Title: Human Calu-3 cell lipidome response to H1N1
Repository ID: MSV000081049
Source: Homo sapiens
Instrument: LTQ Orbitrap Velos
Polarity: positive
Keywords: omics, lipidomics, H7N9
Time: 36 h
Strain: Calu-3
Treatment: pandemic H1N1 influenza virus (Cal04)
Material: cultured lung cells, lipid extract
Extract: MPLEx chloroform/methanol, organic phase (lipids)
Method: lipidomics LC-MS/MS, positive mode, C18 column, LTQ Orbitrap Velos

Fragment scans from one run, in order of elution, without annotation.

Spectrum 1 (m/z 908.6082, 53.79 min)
strong (>30%): 247.274 430.861 652.157 824.735 848.734 849.394 850.390 879.342 890.702 891.416

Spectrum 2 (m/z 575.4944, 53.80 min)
strong (>30%): 95.084 97.100 109.100 121.099 135.115 149.130 575.495
medium (5-30%): 123.115 237.218 265.249

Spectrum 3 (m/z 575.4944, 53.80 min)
strong (>30%): 237.222 265.132 293.227 320.104 321.240 465.848 557.593
medium (5-30%): 149.174 319.273 339.283

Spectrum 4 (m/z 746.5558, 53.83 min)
strong (>30%): 184.056
medium (5-30%): 220.240 490.370 622.736 637.616 687.383 703.013 703.644 728.881 743.290

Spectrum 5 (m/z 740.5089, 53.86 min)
strong (>30%): 184.071 313.270 599.495
medium (5-30%): 203.177
weak (<5%): 95.084 109.100 119.084 239.234 269.223 330.275

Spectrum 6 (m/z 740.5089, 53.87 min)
strong (>30%): 184.007 599.582 680.682
medium (5-30%): 436.112 598.603 648.536 681.533 682.312 696.596 697.689

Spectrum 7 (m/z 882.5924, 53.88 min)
strong (>30%): 184.070
medium (5-30%): 104.106 308.001 308.061 478.322 502.321 504.338
weak (<5%): 307.006 488.499 822.459

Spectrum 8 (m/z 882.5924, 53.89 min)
strong (>30%): 502.605 822.603
medium (5-30%): 476.376 478.378 626.354 795.480 823.623 824.901 856.334 865.077

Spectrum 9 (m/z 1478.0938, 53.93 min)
strong (>30%): 720.581 758.579
medium (5-30%): 718.617 719.896 734.622 759.623 772.615 941.688
weak (<5%): 746.565 1419.162

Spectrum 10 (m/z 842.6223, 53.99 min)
strong (>30%): 183.999
medium (5-30%): 626.385 783.561 824.752
weak (<5%): 399.354 428.499 555.493 659.559 697.720 784.489

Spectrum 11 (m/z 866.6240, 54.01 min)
strong (>30%): 184.084 430.291 431.390 585.661 649.664 650.385 684.475 808.630 849.772 850.797

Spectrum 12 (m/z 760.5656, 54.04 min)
strong (>30%): 184.049 185.030
medium (5-30%): 186.013

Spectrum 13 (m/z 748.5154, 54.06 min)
strong (>30%): 390.250
medium (5-30%): 183.985 359.239 388.213 563.493 730.537
weak (<5%): 184.944 292.264 607.580 624.539

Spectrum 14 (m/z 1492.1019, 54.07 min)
strong (>30%): 732.612 733.616 758.615 759.609
medium (5-30%): 734.590 746.626 747.634 760.602 773.682 1432.078

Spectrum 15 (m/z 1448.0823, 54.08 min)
strong (>30%): 690.615 758.612 759.613
medium (5-30%): 691.609 704.610 772.642 773.594 941.618
weak (<5%): 873.609 1389.180

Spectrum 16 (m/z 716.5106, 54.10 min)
strong (>30%): 183.981 575.630
medium (5-30%): 223.152 420.035 433.500 604.460
weak (<5%): 295.114 306.017 399.939 654.313

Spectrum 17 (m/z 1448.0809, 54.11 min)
strong (>30%): 690.575 758.623
medium (5-30%): 704.687 772.724 941.698 1389.222
weak (<5%): 873.650

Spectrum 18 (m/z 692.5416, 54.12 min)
strong (>30%): 354.023 391.009 649.630 671.272 674.407 676.091 689.909
medium (5-30%): 632.650 651.311 682.262

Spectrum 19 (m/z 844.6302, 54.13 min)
strong (>30%): 184.026 659.739 786.680
medium (5-30%): 184.986 186.105 562.164 564.225 784.675 785.708 826.768

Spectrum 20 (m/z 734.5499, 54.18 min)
strong (>30%): 183.984
medium (5-30%): 185.019 186.101

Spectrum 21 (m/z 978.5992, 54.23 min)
strong (>30%): 533.514 616.534 744.590 784.651 808.143 943.724 946.307 948.660 961.730 975.251

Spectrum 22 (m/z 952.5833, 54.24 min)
strong (>30%): 187.828 643.414 664.303 710.420 758.486 806.720 821.933 880.426 892.688 934.816

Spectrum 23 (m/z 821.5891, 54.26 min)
strong (>30%): 184.070
medium (5-30%): 185.074 186.075 638.420 765.372
weak (<5%): 124.998 207.995 709.311 766.376

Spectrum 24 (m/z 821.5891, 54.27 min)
strong (>30%): 638.516 639.544 763.633 765.640
medium (5-30%): 184.133 185.063 614.754 671.675 762.424 803.485

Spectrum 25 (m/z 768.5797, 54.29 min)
strong (>30%): 184.134 709.695
medium (5-30%): 185.047 613.282 620.611 670.695 708.439 756.303
weak (<5%): 503.922 659.379

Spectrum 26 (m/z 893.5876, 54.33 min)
strong (>30%): 413.214 525.545 553.418 611.379 633.923 772.966 834.619 857.699 875.892 890.064

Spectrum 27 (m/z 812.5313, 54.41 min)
strong (>30%): 753.664 794.607
medium (5-30%): 207.920 476.079 582.539 605.621 627.590 725.521 769.549 795.298

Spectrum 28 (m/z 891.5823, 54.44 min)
strong (>30%): 347.659 631.615 831.703 832.624
medium (5-30%): 357.137 365.655 501.359 627.779 806.489 877.944

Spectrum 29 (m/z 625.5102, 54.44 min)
strong (>30%): 91.053 95.084 105.069 109.100 119.084 121.100 133.099 135.115 339.284
medium (5-30%): 93.069

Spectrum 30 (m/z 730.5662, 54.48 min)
strong (>30%): 184.037
medium (5-30%): 669.669 670.563 671.484 711.745
weak (<5%): 292.315 392.427 520.581 575.759 668.973

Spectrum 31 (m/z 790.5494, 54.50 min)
strong (>30%): 184.017
medium (5-30%): 480.481 550.440 605.586 649.626 747.665
weak (<5%): 731.590 772.983

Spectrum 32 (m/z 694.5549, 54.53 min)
strong (>30%): 184.071
medium (5-30%): 185.074 186.075
weak (<5%): 124.998

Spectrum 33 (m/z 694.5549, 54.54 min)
strong (>30%): 184.046
medium (5-30%): 184.989 186.082 555.920 659.706 664.365 676.766
weak (<5%): 257.774 598.622 602.166

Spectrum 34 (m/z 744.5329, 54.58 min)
strong (>30%): 184.071
medium (5-30%): 185.074 603.517
weak (<5%): 186.075

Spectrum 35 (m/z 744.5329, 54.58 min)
strong (>30%): 184.003 602.571 603.577
medium (5-30%): 184.981 601.661 646.830 647.578 685.678 701.438
weak (<5%): 504.522

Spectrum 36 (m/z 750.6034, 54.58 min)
strong (>30%): 184.071 185.074
medium (5-30%): 186.075 187.079
weak (<5%): 97.100 497.304

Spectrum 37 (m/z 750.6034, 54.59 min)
strong (>30%): 183.975 186.082 625.505 626.644 652.601 731.775
medium (5-30%): 185.173 448.434 471.221 651.573

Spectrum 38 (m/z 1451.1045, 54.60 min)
strong (>30%): 692.631 693.590 758.628 759.603
medium (5-30%): 691.840 706.648 772.640 773.664 941.674
weak (<5%): 690.661

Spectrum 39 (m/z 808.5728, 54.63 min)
strong (>30%): 183.998 628.616 646.626
medium (5-30%): 630.674 749.615
weak (<5%): 264.298 616.722 625.494

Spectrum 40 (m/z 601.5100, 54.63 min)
strong (>30%): 95.084 97.100 109.100 121.100 123.115 135.115 601.510
medium (5-30%): 93.069 107.084 265.249

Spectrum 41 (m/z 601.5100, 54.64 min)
strong (>30%): 263.205 265.230 319.315
medium (5-30%): 135.064 149.191 245.196 247.285 321.361 527.566 545.634

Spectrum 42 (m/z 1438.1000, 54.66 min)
strong (>30%): 692.600 746.585
medium (5-30%): 690.587 691.605 706.628 747.586 760.595 929.637
weak (<5%): 693.407 1379.103

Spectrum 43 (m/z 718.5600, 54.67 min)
strong (>30%): 184.025
medium (5-30%): 185.120 186.137 207.817 311.792 326.842 447.545 534.824 577.521 591.938

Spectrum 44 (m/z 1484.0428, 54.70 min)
strong (>30%): 601.565 742.548
medium (5-30%): 692.603 693.607 790.608 791.608 792.740
weak (<5%): 694.615 706.654

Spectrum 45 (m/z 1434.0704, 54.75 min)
strong (>30%): 692.615 716.591 717.624 742.634
medium (5-30%): 706.638 718.651 730.804 731.758 756.730 925.828

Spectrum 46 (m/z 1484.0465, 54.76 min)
strong (>30%): 601.587 602.569 603.527 742.572 743.595 744.566
medium (5-30%): 692.613 693.545 792.651 793.709

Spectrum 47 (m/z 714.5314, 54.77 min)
strong (>30%): 509.485 655.457
medium (5-30%): 146.980 184.071 531.466 714.530

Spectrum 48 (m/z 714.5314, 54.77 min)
strong (>30%): 655.600
medium (5-30%): 654.781
weak (<5%): 491.586 507.517 531.612 657.047 671.549 695.893 706.569

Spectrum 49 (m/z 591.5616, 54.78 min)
strong (>30%): 309.300 591.562
medium (5-30%): 169.098 193.208 251.281 253.282 265.251 267.311 291.309 323.282

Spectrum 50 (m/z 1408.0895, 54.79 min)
strong (>30%): 692.598 716.568
medium (5-30%): 706.623 717.507 730.597 875.718 899.656
weak (<5%): 690.626 691.579 1349.164

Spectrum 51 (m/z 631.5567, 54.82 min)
strong (>30%): 95.084 109.100 341.300 631.556
medium (5-30%): 97.100 111.115 121.099 123.115 135.115 273.254

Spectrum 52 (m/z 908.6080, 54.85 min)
strong (>30%): 502.356 626.338 848.572 849.834 890.509
medium (5-30%): 430.978 478.467 503.283 504.298 528.657

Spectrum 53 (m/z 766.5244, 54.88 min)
strong (>30%): 184.070 339.284 625.509
medium (5-30%): 95.084 119.084 121.099 203.176 265.249
weak (<5%): 133.099 135.115

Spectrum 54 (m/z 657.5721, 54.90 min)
strong (>30%): 93.069 95.084 107.084 109.100 121.099 135.115
medium (5-30%): 91.053 97.100 105.068 123.115

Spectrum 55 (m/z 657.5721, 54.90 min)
strong (>30%): 299.226 341.292 373.395
medium (5-30%): 173.104 187.081 201.124 205.256 267.229 317.336 583.663

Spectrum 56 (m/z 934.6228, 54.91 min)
strong (>30%): 426.059 875.651 878.350 879.746 916.631
medium (5-30%): 425.236 675.374 762.868 773.615 873.821

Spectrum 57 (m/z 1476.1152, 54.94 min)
strong (>30%): 692.607 784.612
medium (5-30%): 706.603 717.621 718.677 758.659 759.638 798.657 967.635 1417.148

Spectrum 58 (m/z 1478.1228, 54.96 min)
strong (>30%): 692.649 693.625 784.617 785.612
medium (5-30%): 694.593 706.652 786.618 798.608 799.617 968.684

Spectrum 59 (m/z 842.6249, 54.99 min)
strong (>30%): 184.066 462.420 657.723 842.637
medium (5-30%): 509.542 656.688 705.607 782.732 783.564 824.594

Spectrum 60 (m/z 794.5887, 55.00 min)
strong (>30%): 183.977 735.519
medium (5-30%): 184.996 185.962 611.567 653.576

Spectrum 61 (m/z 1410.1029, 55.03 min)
strong (>30%): 692.634 693.644 716.616 717.627 718.634
medium (5-30%): 694.617 706.673 730.635 731.679 732.660

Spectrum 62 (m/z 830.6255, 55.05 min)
strong (>30%): 520.278 534.254 771.467 830.625
medium (5-30%): 184.024 519.286 535.245 590.307 647.478 812.866

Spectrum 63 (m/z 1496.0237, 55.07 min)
strong (>30%): 748.565
medium (5-30%): 364.283 385.305 607.688 704.686 747.702 749.855 780.574 792.761 970.854

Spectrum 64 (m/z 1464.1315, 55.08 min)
strong (>30%): 692.584 718.620 746.598 772.629
medium (5-30%): 706.649 716.584 717.628 747.613 786.625 955.768

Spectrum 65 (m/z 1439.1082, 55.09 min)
strong (>30%): 692.578 693.614 746.658 747.629
medium (5-30%): 694.638 719.641 720.648 748.691 760.717 761.754

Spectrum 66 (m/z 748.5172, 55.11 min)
strong (>30%): 364.254 385.266
medium (5-30%): 607.556 730.582
weak (<5%): 184.055 266.274 364.882 508.274

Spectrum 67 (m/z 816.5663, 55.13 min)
strong (>30%): 184.017 757.633
medium (5-30%): 389.411 550.328 756.951 773.487 798.828
weak (<5%): 306.921 318.363 633.586

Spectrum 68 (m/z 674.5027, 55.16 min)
strong (>30%): 364.278
medium (5-30%): 311.245 336.232 390.342 656.536

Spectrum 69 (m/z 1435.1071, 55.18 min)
strong (>30%): 718.633
medium (5-30%): 716.653 717.677 719.622 720.587 732.637 901.675
weak (<5%): 693.615 743.630 1377.195

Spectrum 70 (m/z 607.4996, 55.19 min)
strong (>30%): 279.228
medium (5-30%): 265.233 266.212 267.217 309.253 533.621 589.562
weak (<5%): 248.269 269.335 277.232

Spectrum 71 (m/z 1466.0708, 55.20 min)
strong (>30%): 692.604 693.596 718.604 719.599 746.629 747.638 772.675 773.627
medium (5-30%): 774.720 787.750

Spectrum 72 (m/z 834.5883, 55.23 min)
strong (>30%): 183.970
medium (5-30%): 651.541 654.711 747.646 775.688
weak (<5%): 357.388 624.405 626.869 774.806 817.428

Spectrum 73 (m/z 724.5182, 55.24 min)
strong (>30%): 361.269 364.256
medium (5-30%): 93.069 95.084 119.084 121.100 129.053 133.099 266.280 335.254

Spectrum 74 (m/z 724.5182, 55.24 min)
strong (>30%): 364.319 390.122 483.202 541.436 600.834 666.451 669.644 680.041
medium (5-30%): 194.027 334.961

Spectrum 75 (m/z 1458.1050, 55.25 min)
strong (>30%): 692.594 693.614 766.613 767.622
medium (5-30%): 706.713 716.622 742.615 743.643 780.613 949.709

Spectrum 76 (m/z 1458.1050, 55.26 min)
strong (>30%): 692.567 766.618
medium (5-30%): 706.517 716.575 740.576 742.606 780.553 949.607 1399.032
weak (<5%): 875.781

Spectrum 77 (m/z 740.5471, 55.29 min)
strong (>30%): 535.501 681.473
medium (5-30%): 146.980 184.071 557.482 740.545
weak (<5%): 599.494 680.455

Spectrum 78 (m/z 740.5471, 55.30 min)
strong (>30%): 680.650 681.550
medium (5-30%): 679.934 682.481 740.550
weak (<5%): 463.365 483.146 535.514 683.452 697.307

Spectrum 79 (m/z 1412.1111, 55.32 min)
strong (>30%): 692.582 693.587 718.631 719.618
medium (5-30%): 694.606 706.578 707.627 720.607 732.684 733.615

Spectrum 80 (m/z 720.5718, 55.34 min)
strong (>30%): 184.017
medium (5-30%): 185.008 186.009

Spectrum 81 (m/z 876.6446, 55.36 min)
strong (>30%): 184.135 592.210 605.739 689.639 691.713 735.718 753.839 794.683 817.733 858.695

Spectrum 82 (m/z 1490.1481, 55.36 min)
strong (>30%): 718.611 772.542
medium (5-30%): 716.667 717.651 732.605 758.593 773.628 786.597 955.735 1431.186

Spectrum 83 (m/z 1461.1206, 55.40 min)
strong (>30%): 718.613 742.630
medium (5-30%): 692.618 719.602 732.722 743.608 744.685 756.712 768.586 925.637

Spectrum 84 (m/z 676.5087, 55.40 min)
strong (>30%): 311.254 312.257 313.260
medium (5-30%): 95.084 184.071 266.279 267.284 364.257 365.259 366.264

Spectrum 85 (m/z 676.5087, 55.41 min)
strong (>30%): 197.960 233.109 365.336 471.066 594.097 598.314 658.718
medium (5-30%): 328.904 556.740 578.475

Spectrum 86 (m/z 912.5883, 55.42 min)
strong (>30%): 307.231 561.794 652.615 743.233 873.523 877.206 894.995 907.221
medium (5-30%): 884.478 893.973

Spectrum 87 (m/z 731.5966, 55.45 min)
strong (>30%): 184.063
medium (5-30%): 266.217 348.283 363.229 548.584 585.445 588.119 607.618 689.505 713.694

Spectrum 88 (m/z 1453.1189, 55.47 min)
strong (>30%): 718.668 719.634 734.636
medium (5-30%): 732.633 735.613 748.668 917.682
weak (<5%): 733.716 749.659 1393.217

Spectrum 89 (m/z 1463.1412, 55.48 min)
strong (>30%): 718.634 719.640 744.650 745.644
medium (5-30%): 720.597 732.612 742.614 743.646 758.686 927.707

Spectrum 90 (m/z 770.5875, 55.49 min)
strong (>30%): 183.977 727.496
medium (5-30%): 185.004 186.001 629.491 711.562
weak (<5%): 505.268 647.439

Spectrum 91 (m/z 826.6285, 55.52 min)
strong (>30%): 184.087 531.048 558.456 643.470 767.834 808.873
medium (5-30%): 570.379 728.406 756.056 809.656

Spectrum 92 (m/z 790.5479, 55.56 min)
strong (>30%): 184.070 607.496 731.487
medium (5-30%): 146.980 585.516 605.542

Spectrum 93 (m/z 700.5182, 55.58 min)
strong (>30%): 153.897 348.683 356.016 534.329 575.357 587.030 662.769 671.702 676.575 690.050

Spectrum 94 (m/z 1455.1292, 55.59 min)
strong (>30%): 718.614 719.631 720.603 734.652 735.609 736.599
medium (5-30%): 721.627 733.651 737.614 749.624

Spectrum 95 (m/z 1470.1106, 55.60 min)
strong (>30%): 734.657 735.633
medium (5-30%): 736.600 748.701 749.648 918.698
weak (<5%): 750.627 917.705 919.768 1410.241

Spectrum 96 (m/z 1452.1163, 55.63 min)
strong (>30%): 718.615 734.560
medium (5-30%): 717.983 732.587 748.601 917.727 1393.126
weak (<5%): 692.632 735.563 901.670

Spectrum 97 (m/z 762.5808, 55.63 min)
strong (>30%): 184.025
medium (5-30%): 185.005 186.012

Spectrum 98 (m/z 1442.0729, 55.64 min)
strong (>30%): 706.585 707.613 708.615 721.638 734.663 735.834
medium (5-30%): 720.849 748.777 917.774 1382.262

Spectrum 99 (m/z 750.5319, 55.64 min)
strong (>30%): 93.069 95.084 119.084 184.070 354.274 361.269 386.272 387.280 390.271 609.515

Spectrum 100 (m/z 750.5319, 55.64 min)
strong (>30%): 185.106 295.977 314.748 354.250 366.099 388.312 470.283 488.433 651.608 706.502

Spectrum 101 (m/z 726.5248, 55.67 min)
strong (>30%): 361.269 362.272 363.275 365.259
medium (5-30%): 119.084 129.053 203.176 204.180 266.280 364.256

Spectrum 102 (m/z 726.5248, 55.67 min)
strong (>30%): 362.298 364.285 365.288 667.620 707.562 708.673
medium (5-30%): 366.400 439.255 628.177 666.682

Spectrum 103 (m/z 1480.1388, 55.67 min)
strong (>30%): 718.642 719.627 744.654 745.647 760.679 761.656
medium (5-30%): 720.635 734.643 735.656 762.646

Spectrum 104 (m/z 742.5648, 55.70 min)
strong (>30%): 184.001
medium (5-30%): 185.130 503.323 683.468
weak (<5%): 400.030 444.476 502.552 601.471 602.955 684.850

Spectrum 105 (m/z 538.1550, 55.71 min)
strong (>30%): 149.043 281.047 283.044 299.057 300.058 301.055 346.969 417.029
medium (5-30%): 151.039 282.048

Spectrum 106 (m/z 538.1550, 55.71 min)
strong (>30%): 505.151 521.102
medium (5-30%): 281.039 282.023 283.030
weak (<5%): 504.336 521.768

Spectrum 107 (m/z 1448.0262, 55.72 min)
strong (>30%): 724.531
medium (5-30%): 361.272 364.263 583.574 946.769
weak (<5%): 484.342 704.687 706.633 742.627 744.707

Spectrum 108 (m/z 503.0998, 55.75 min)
strong (>30%): 281.071
medium (5-30%): 221.088 341.093 408.146 415.058 443.517 444.384
weak (<5%): 412.244 452.972 457.973

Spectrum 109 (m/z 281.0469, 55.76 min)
strong (>30%): 281.047
medium (5-30%): 265.016
weak (<5%): 266.995

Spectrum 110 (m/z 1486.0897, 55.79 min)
strong (>30%): 718.614 742.728 744.631 768.617
medium (5-30%): 732.698 758.685 760.662 761.672 762.644 782.644

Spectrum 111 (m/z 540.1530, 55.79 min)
strong (>30%): 149.043 151.039 283.044 284.045 285.042 300.058 301.055 302.055 303.052 419.027

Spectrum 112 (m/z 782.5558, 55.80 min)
strong (>30%): 146.980 577.510 599.492
medium (5-30%): 184.070 723.482 782.555
weak (<5%): 95.084 265.248 441.231 467.246

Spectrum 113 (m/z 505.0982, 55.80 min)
strong (>30%): 149.043 151.039 283.045 299.057 301.055 346.968
medium (5-30%): 167.053 281.048 300.058 417.028

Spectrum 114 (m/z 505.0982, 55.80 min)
strong (>30%): 281.059 282.178 283.016 343.054 417.146
medium (5-30%): 221.152 222.130 300.870 341.185 415.133

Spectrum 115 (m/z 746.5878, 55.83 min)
strong (>30%): 183.995
medium (5-30%): 184.959 185.978 703.537
weak (<5%): 605.519 623.540 704.512

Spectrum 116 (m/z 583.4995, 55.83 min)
strong (>30%): 95.084 121.100 279.265
medium (5-30%): 91.053 93.069 97.064 97.100 107.084 109.100 583.501

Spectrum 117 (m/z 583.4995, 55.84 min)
strong (>30%): 201.211 209.258 216.754 241.926 269.333 279.183 479.299 485.677 491.121 519.812

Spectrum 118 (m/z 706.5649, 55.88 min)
strong (>30%): 183.977 266.213
medium (5-30%): 267.280 268.327 420.393
weak (<5%): 583.633 663.411
